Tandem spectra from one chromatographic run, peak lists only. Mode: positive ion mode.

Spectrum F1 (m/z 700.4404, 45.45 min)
[227.8330,9], [264.1257,14], [292.2078,7], [313.3035,6], [342.3282,17], [364.3049,12], [370.1711,15], [390.2900,9], [398.3914,6], [399.2065,8], [416.2923,17], [429.4168,17], [433.1837,6], [434.2258,8], [453.4004,6], [482.2284,83], [483.3918,17], [509.2606,5], [535.3613,5], [613.3845,17], [637.5944,8], [643.4179,15], [644.5793,8], [654.8281,9], [665.6196,10], [677.4611,7], [682.5996,100], [683.5355,26]

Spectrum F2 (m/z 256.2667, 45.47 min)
[112.0434,7], [116.1503,36], [124.0692,6], [130.1617,3], [139.1383,6], [145.0255,6], [146.1709,12], [179.9834,10], [182.2202,15], [186.1844,6], [194.1031,8], [201.1438,14], [209.2671,4], [210.1541,5], [213.0901,8], [221.0382,5], [228.2566,17], [238.2658,100], [239.2856,51]

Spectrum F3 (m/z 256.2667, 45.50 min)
[116.1190,27], [130.1593,8], [137.0379,8], [139.1536,5], [153.1890,13], [158.1009,8], [167.1665,10], [177.1791,11], [180.0491,7], [193.1933,6], [196.1985,21], [197.0847,8], [199.0967,12], [212.2441,9], [213.1660,6], [238.2686,100], [239.1924,66]

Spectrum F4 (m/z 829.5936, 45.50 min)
[92.1202,4], [134.1347,4], [184.0757,6], [191.0269,4], [207.1315,4], [219.1765,100], [322.0228,5], [329.1061,4], [354.2875,4], [362.0004,4], [418.1490,5], [499.8512,5], [550.4951,6], [551.5093,19], [573.4909,15], [676.9047,5], [773.3195,5], [780.0968,4]

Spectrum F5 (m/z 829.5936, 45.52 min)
[203.1172,8], [219.1007,71], [404.6786,4], [545.5273,22], [546.4070,15], [550.3832,5], [551.5796,15], [552.5466,5], [559.5577,17], [560.4072,5], [565.9392,7], [571.5541,15], [572.5720,30], [573.5021,100], [574.4258,35], [585.7734,4], [586.4884,7], [587.5480,13], [588.5614,5], [600.7012,6], [622.3613,4], [643.3020,6], [688.5717,4], [753.3905,4], [790.7465,7], [811.5548,23], [812.5436,18], [820.8240,4]

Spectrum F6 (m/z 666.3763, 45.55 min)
[215.1454,3], [223.0542,3], [271.2085,6], [279.1174,9], [335.1807,11], [433.1594,4], [453.1277,7], [509.1908,39], [565.2544,16], [621.3171,100]

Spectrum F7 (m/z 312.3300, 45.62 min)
[111.1384,4], [137.1274,2], [138.1643,2], [139.1585,3], [152.1505,2], [164.1595,2], [180.1567,2], [185.1693,3], [200.1233,2], [213.2191,3], [214.2156,4], [222.1989,2], [228.2434,5], [239.2758,5], [240.2085,19], [242.2842,5], [256.2431,5], [257.2357,5], [258.2672,9], [275.2948,6], [276.2555,13], [277.2416,51], [294.2978,29], [295.2582,100]

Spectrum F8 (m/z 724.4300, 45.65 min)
[135.0819,3], [149.0978,2], [191.1451,12], [192.1485,8], [213.1273,48], [214.1307,33], [215.1337,7], [532.2845,23], [533.2875,77], [534.2899,82], [724.4288,100]

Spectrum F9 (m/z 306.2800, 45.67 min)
[137.1752,9], [141.0319,18], [151.0510,21], [165.0872,12], [187.1761,25], [193.2453,12], [206.1143,11], [209.1794,8], [220.2609,9], [222.1704,9], [225.0283,9], [226.8342,9], [228.0843,13], [231.1774,16], [232.1570,16], [236.2769,23], [245.0502,15], [246.2777,41], [247.1983,22], [249.1254,8], [250.3171,10], [258.1512,8], [260.2128,9], [264.2388,35], [271.2987,19], [288.3519,100], [289.1527,83], [298.2292,32]

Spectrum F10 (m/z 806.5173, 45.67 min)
[95.0866,1], [109.1024,1], [111.0820,1], [121.1026,1], [123.1183,1], [135.1178,1], [152.0082,6], [184.0753,16], [219.1766,5], [219.2140,1], [237.2242,1], [241.1588,4], [299.2611,1], [311.2639,1], [313.2765,1], [370.1777,22], [507.4456,1], [521.4620,1], [533.4613,1], [535.4778,4], [547.4776,1], [549.4931,1], [563.5103,1], [588.3471,16], [616.1996,1], [806.5159,100]

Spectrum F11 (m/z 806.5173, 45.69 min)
[184.0416,5], [241.1022,9], [370.1700,55], [371.1367,7], [507.4403,8], [509.4599,8], [521.4781,10], [533.5123,7], [535.5233,64], [547.6104,11], [549.5428,18], [561.6584,6], [563.6791,7], [575.5979,3], [588.3776,100], [589.3945,17], [788.8055,3], [789.7015,4], [806.5229,60]

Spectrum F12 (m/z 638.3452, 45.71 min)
[526.3223,3], [581.3573,13], [582.3611,80], [583.3705,3], [621.3557,100], [622.3284,2]

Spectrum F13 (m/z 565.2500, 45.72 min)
[215.0905,4], [241.1597,4], [271.1753,10], [279.1224,5], [281.3391,6], [282.3282,4], [309.3156,6], [327.3752,3], [335.1671,16], [453.1101,8], [509.1898,100], [547.6434,2]

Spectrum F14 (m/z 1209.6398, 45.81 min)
[494.6561,2], [545.4199,2], [603.3438,2], [898.5503,2], [900.6146,5], [918.5933,2], [925.5364,3], [928.6101,9], [930.8794,5], [950.5170,7], [968.4619,13], [1001.0319,4], [1006.4449,16], [1024.3992,55], [1025.2883,2], [1062.5074,34], [1080.4731,100], [1082.1539,3], [1089.8398,3], [1136.6635,23], [1166.8011,3], [1174.7899,3], [1191.9351,7]

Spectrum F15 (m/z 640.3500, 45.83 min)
[287.7090,5], [311.2976,8], [312.3026,11], [331.1335,9], [332.1418,9], [350.9712,6], [388.1991,16], [433.1553,14], [434.1608,27], [528.1968,12], [536.1232,6], [568.2978,6], [583.2566,21], [584.2588,100], [638.3829,6]

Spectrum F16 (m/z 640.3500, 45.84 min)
[311.3347,3], [312.2972,7], [377.4411,2], [383.3070,2], [387.2762,3], [388.2752,8], [433.2320,10], [434.1701,16], [435.1136,2], [445.0343,2], [532.0442,2], [577.6210,4], [582.3442,3], [583.3276,23], [584.2882,79], [594.4335,3], [595.4662,3], [596.5195,2], [597.1342,2], [605.3672,9], [611.6680,2], [621.8007,4], [622.5361,20], [623.4169,100], [624.1818,3], [624.9800,2]

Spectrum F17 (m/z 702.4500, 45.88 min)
[120.1407,5], [129.9575,5], [131.8259,5], [138.9565,5], [165.1618,5], [184.0752,100], [185.0774,11], [292.1037,5], [313.2778,11], [339.2919,15], [498.0028,5], [518.3974,5], [534.5644,5], [644.2736,5], [672.9089,5], [702.4443,34]

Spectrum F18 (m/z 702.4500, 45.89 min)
[184.0556,63], [191.1917,8], [352.0719,11], [364.2773,95], [390.3765,90], [392.3883,14], [418.2737,16], [421.3686,10], [447.3702,9], [450.0020,9], [455.9441,11], [483.3351,16], [526.5595,11], [532.4449,15], [542.4103,11], [561.6473,15], [578.6219,12], [580.9860,20], [628.6747,12], [640.1353,30], [644.6172,9], [646.5845,20], [659.4445,10], [667.3331,15], [677.6562,16], [684.6529,100], [685.6299,57], [693.5844,11]

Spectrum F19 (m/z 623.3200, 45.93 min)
[147.1185,3], [148.1218,2], [189.1657,1], [190.1692,1], [223.0547,1], [239.0493,1], [240.0546,1], [244.9997,2], [246.0036,1], [279.1181,1], [295.1133,1], [296.1143,1], [321.0314,1], [352.1785,1], [377.0945,2], [378.0986,3], [379.1027,1], [433.1588,12], [434.1620,21], [435.1645,11], [510.1893,1], [566.2567,1], [567.2593,1], [623.3240,100]

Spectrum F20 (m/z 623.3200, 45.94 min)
[239.0146,4], [241.1747,4], [271.2142,5], [272.1922,7], [273.2702,6], [279.1363,6], [280.1026,7], [321.0193,7], [335.2462,5], [336.1663,8], [337.1800,6], [351.2650,6], [352.2922,5], [361.1577,12], [377.0916,12], [378.0898,13], [417.1565,92], [433.1629,63], [434.1625,100], [435.1648,22], [454.2194,9], [509.2260,8], [510.2288,30], [511.2118,29], [565.2753,5], [566.3145,40], [567.2717,78], [623.3195,87]

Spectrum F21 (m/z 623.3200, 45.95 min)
[216.0846,5], [242.1656,6], [271.1697,6], [272.2056,7], [273.2055,5], [279.0667,5], [280.1364,5], [296.1617,5], [335.0911,6], [336.1577,10], [337.1747,8], [352.2439,6], [361.0948,14], [377.1016,12], [378.0957,12], [417.1670,91], [433.1864,65], [434.1859,100], [435.1497,24], [453.1795,5], [454.1551,9], [455.1742,5], [509.1787,7], [510.2063,31], [511.2293,32], [565.3098,6], [566.3273,40], [567.3065,84]

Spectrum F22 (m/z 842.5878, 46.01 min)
[411.4887,11], [425.4102,20], [441.4558,20], [495.5303,22], [523.4839,66], [537.6128,18], [551.5590,23], [557.5127,15], [558.6230,24], [568.6218,15], [569.8165,13], [571.5646,24], [573.5995,13], [585.5756,29], [586.9681,18], [599.6550,14], [641.7343,20], [657.6541,20], [722.4631,100], [749.3855,14], [787.3728,20], [797.7438,14], [803.6594,16], [807.5610,25], [824.0117,24], [824.6979,49], [825.5316,52], [826.3894,14]

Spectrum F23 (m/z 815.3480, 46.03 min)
[116.9692,27], [184.0752,60], [185.0795,5], [195.0381,100], [219.1759,6]

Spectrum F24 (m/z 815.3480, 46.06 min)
[184.1650,9], [194.9787,100], [219.2067,5], [556.2527,8], [559.5173,4], [573.6034,3], [596.6356,3], [630.6714,5], [759.5902,3], [797.0394,4], [797.8212,6], [798.8396,3]

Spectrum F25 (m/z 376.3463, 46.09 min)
[91.0553,19], [91.9728,8], [102.1051,7], [147.0221,9], [163.0168,13], [244.9994,22], [261.9450,7], [264.0539,8], [306.3028,7], [320.1154,22], [321.0320,100], [327.7410,7]

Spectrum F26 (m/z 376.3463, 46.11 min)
[94.0761,3], [95.1148,3], [209.0242,4], [223.1008,4], [231.1112,3], [244.0984,2], [245.0621,4], [271.1661,3], [277.3056,2], [279.2267,2], [287.1597,3], [303.3532,3], [305.1614,4], [313.3244,3], [317.3088,2], [319.2126,8], [320.1426,36], [320.9952,100], [321.6798,2], [330.2490,2], [331.2880,9], [333.2809,2], [333.9250,3], [341.3098,6], [348.2851,5], [358.4403,28], [359.3302,70]

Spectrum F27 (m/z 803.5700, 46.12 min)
[203.1404,6], [204.1737,6], [219.1671,100], [220.1252,70], [221.1476,19], [505.1731,4], [546.5823,2], [561.3998,4], [616.9027,3], [674.4935,2], [729.3744,4], [730.4735,15], [768.5798,2], [784.5610,4], [785.7681,12], [786.5558,40]

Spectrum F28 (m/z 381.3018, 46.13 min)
[97.1173,3], [116.1491,23], [149.1538,3], [151.1399,4], [167.1046,4], [193.1639,3], [211.2225,3], [233.2014,2], [247.2815,4], [265.2306,4], [269.2955,3], [291.2922,3], [293.2750,3], [309.3003,21], [311.1686,4], [313.1914,3], [321.3582,4], [323.2568,5], [324.3543,4], [327.3546,13], [335.3021,8], [336.3670,4], [340.2631,3], [345.3665,14], [353.2032,4], [362.3665,14], [363.3167,100], [364.3710,5]

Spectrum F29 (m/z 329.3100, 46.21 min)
[98.9853,100], [100.1034,3], [153.0646,4], [174.9942,25], [176.9904,10], [195.0385,28], [214.9141,3], [268.2669,28], [276.9096,4]

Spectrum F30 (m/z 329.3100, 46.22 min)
[147.0472,2], [161.1844,4], [174.9520,12], [176.9511,6], [189.2096,2], [195.0698,3], [229.2704,2], [231.2487,2], [251.0200,33], [253.0547,79], [257.2847,16], [259.2943,4], [268.3181,24], [273.2245,7], [287.0925,3], [294.2125,2], [311.2448,100], [312.1003,6]

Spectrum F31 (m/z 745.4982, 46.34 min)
[163.1561,2], [184.0230,2], [191.0694,64], [219.1401,16], [269.1584,3], [325.2297,9], [410.1688,39], [452.2900,5], [461.2837,3], [508.2761,9], [517.4403,3], [530.3677,2], [532.1416,53], [573.0156,3], [578.7202,3], [586.5135,2], [588.3378,35], [604.6279,17], [616.3934,4], [643.4794,10], [644.3653,91], [672.2661,4], [689.3811,2], [699.2186,8], [700.3860,100], [701.3008,4], [727.5536,13], [728.5009,5]

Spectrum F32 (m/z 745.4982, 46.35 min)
[183.9823,7], [191.0721,68], [219.0554,19], [269.2060,2], [325.2381,5], [410.1486,39], [452.2091,3], [466.3541,4], [508.3777,9], [532.0995,43], [555.2844,6], [587.6722,3], [588.3422,30], [604.5660,9], [615.8009,2], [616.4675,3], [642.8418,2], [644.3340,100], [698.7621,4], [700.3494,100], [701.1456,6], [727.4769,9], [728.2653,4]

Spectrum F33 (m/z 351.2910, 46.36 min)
[123.0791,7], [125.1587,3], [137.1097,3], [151.1899,6], [177.2166,4], [191.1918,5], [192.1908,3], [193.1745,5], [195.2102,6], [203.2509,3], [205.1833,3], [217.2564,4], [221.2183,8], [227.1544,3], [235.2784,4], [239.2253,5], [265.3170,5], [267.3130,3], [275.1545,3], [291.3066,6], [293.2034,3], [305.3774,8], [313.1709,3], [315.3620,15], [316.3745,9], [333.3149,100], [334.3324,20], [343.2505,3]

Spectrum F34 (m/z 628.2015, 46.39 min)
[203.2425,11], [207.0435,7], [212.1903,7], [223.1200,29], [284.3241,7], [341.2990,100], [342.3156,38], [343.3092,13], [344.3148,52], [355.1954,21], [371.1637,80], [372.2021,10], [401.4693,8], [445.2531,26], [447.3119,10], [565.5120,18], [568.4585,8], [570.9611,11], [571.7538,10], [572.3922,13], [583.5804,15], [586.2330,8], [592.7239,13], [593.4688,27], [609.6909,20], [610.6708,41], [611.4731,51], [619.8359,10]

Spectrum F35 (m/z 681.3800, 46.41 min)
[227.0697,9], [261.9156,3], [287.9485,3], [323.2136,78], [324.2946,5], [341.2801,4], [397.1747,47], [399.2936,4], [400.1584,7], [425.3010,10], [432.1110,3], [470.4012,3], [547.5681,4], [585.9213,3], [587.2907,3], [592.4546,3], [621.4425,21], [622.3607,100], [623.4340,7], [625.3735,9], [636.8000,4], [637.4675,3], [638.9449,3], [661.7714,5], [662.8983,5], [663.6382,28], [672.5055,3], [673.1279,4]

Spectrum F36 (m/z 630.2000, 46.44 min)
[341.4146,23], [343.2995,12], [344.2837,9], [345.2781,13], [346.2214,33], [371.2072,17], [372.2390,12], [373.2279,32], [373.9110,10], [395.4211,10], [400.0204,10], [439.8632,18], [441.3683,7], [445.8570,16], [447.1690,25], [535.3548,10], [567.5740,27], [569.9193,7], [572.4384,8], [573.3751,21], [574.4141,13], [584.5586,10], [585.6837,13], [587.0217,7], [595.3011,37], [611.6528,29], [612.6114,100], [613.6093,43]

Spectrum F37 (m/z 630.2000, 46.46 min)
[223.0433,17], [225.0224,14], [344.2002,19], [345.3023,15], [346.2701,32], [347.2780,10], [357.1965,19], [371.1139,30], [373.2331,49], [377.2733,10], [394.1295,17], [410.3158,10], [446.5078,11], [447.3242,11], [483.3488,13], [500.9030,16], [525.4620,10], [535.8777,18], [567.4350,91], [570.3502,13], [584.9910,14], [585.6296,11], [594.5078,21], [595.3890,47], [611.6350,38], [612.4371,100], [613.3309,71], [624.0187,15]

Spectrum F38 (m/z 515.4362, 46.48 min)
[251.1066,7], [253.2953,4], [305.2861,3], [361.1618,4], [385.1959,3], [387.2356,5], [389.3900,5], [403.4323,4], [417.7978,4], [441.3867,3], [443.4178,15], [452.4275,4], [455.2847,8], [456.4411,4], [458.2935,11], [459.3368,94], [460.3816,12], [462.4227,3], [469.2681,3], [470.4864,3], [471.4826,9], [479.4275,5], [480.3764,5], [483.3054,4], [497.4340,100], [498.4088,31], [499.4675,10], [506.7505,3]

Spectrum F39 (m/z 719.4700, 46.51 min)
[191.1400,5], [192.1384,4], [411.3006,2], [413.3024,3], [532.4562,2], [533.2737,3], [534.3589,6], [590.4624,3], [645.4983,7], [646.4215,27], [701.5627,16], [702.4670,100]

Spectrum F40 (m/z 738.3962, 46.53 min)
[229.0430,3], [430.9810,2], [454.0862,3], [495.4988,2], [548.2441,100], [549.1650,8], [609.3552,2], [682.3063,8], [720.2117,8], [721.7875,2]

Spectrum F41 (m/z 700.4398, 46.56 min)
[191.1395,15], [285.1822,11], [311.2340,21], [344.3321,15], [357.4319,12], [364.3690,18], [393.4276,20], [394.2232,13], [415.3000,11], [427.4141,12], [430.1855,18], [451.3425,17], [468.5234,21], [507.4101,14], [525.5178,11], [549.2876,14], [613.5556,14], [637.5150,31], [641.4562,43], [642.4960,10], [643.6398,21], [644.2767,16], [654.2319,12], [655.5007,13], [682.5374,83], [683.5114,100], [691.3681,11], [692.5351,11]

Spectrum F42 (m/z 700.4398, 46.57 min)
[247.2286,9], [311.3699,15], [362.4254,8], [364.2808,37], [394.3163,7], [399.3657,10], [403.1657,13], [429.2761,11], [470.1342,13], [482.4352,10], [506.3439,9], [539.5043,38], [573.1788,7], [585.5569,10], [613.6039,8], [627.4975,9], [637.5909,22], [641.4461,11], [642.7961,7], [644.3246,47], [655.4449,9], [658.4482,10], [663.4387,7], [665.9445,13], [682.3949,100], [683.3215,94], [690.1789,8], [691.9511,8]

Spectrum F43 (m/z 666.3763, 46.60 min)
[215.1452,2], [223.0541,3], [271.2087,7], [279.1175,9], [335.1805,11], [433.1590,5], [453.1286,6], [509.1908,38], [565.2542,16], [621.3169,100]

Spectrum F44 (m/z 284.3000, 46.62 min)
[100.1242,7], [128.0993,3], [130.1088,6], [131.0376,2], [138.0879,3], [144.1534,3], [157.1648,4], [158.1411,5], [164.2072,4], [179.1545,3], [184.0844,3], [186.2402,6], [211.2025,4], [214.1544,4], [224.1588,2], [225.2530,3], [226.2524,5], [228.2491,10], [266.3260,18], [267.3249,100], [267.9379,8]

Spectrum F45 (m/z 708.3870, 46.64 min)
[141.8450,5], [146.1418,4], [184.0751,19], [185.0797,5], [187.0783,5], [197.9705,5], [273.0905,5], [279.1159,6], [290.9821,5], [335.1805,10], [363.8246,5], [433.1618,7], [438.2884,5], [442.2945,6], [495.2689,11], [509.1910,38], [515.2988,6], [517.5328,5], [551.3346,33], [607.3975,27], [621.3168,100], [663.4501,7], [667.2473,20]

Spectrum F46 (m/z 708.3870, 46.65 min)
[607.4927,2], [621.3494,100], [662.9677,4], [663.6074,51], [664.5396,3], [667.2545,22], [690.6040,2], [691.4779,3]

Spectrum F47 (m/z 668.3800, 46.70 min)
[280.1202,2], [335.1811,3], [336.1841,4], [337.1870,3], [510.1944,9], [511.1964,15], [566.2570,6], [567.2602,16], [622.3203,12], [623.3240,100]

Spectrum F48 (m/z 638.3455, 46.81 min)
[117.0560,12], [256.1719,3], [266.1929,2], [311.2980,55], [337.0264,4], [339.0339,2], [393.0902,10], [394.0943,6], [454.1113,2], [471.2393,2], [503.1180,3], [509.4992,3], [510.1826,3], [516.5399,2], [516.7314,2], [525.1851,5], [526.1891,24], [581.2476,15], [582.2519,100]

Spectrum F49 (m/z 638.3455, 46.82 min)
[311.3583,26], [526.2172,3], [581.3152,12], [582.3011,93], [583.2691,4], [620.7059,7], [621.3684,100], [622.0713,4]

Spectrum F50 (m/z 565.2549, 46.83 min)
[215.1246,4], [241.1783,3], [271.2029,10], [279.1299,5], [281.2728,3], [335.1946,17], [453.1236,6], [509.1812,100], [509.8419,4]

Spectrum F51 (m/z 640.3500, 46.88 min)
[94.8681,2], [117.0559,39], [118.0593,6], [311.2979,72], [312.3012,100], [313.3041,24], [331.1345,7], [347.9416,3], [367.9529,3], [387.1928,4], [388.2034,8], [398.9895,2], [433.1572,8], [434.1595,11], [527.1906,6], [528.1922,9], [583.2542,12], [584.2576,49], [621.0061,3]

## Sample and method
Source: Mus musculus
Acquired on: LTQ Orbitrap Velos
Preparation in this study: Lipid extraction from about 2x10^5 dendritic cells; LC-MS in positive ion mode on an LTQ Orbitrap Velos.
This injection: time: 24 h; material: dendritic cells; method: lipidomics, positive mode, LTQ Orbitrap Velos; treatment: mock inoculum
Dataset: Mouse dendritic cell lipidome response to wild-type West Nile virus (WNV-NY)
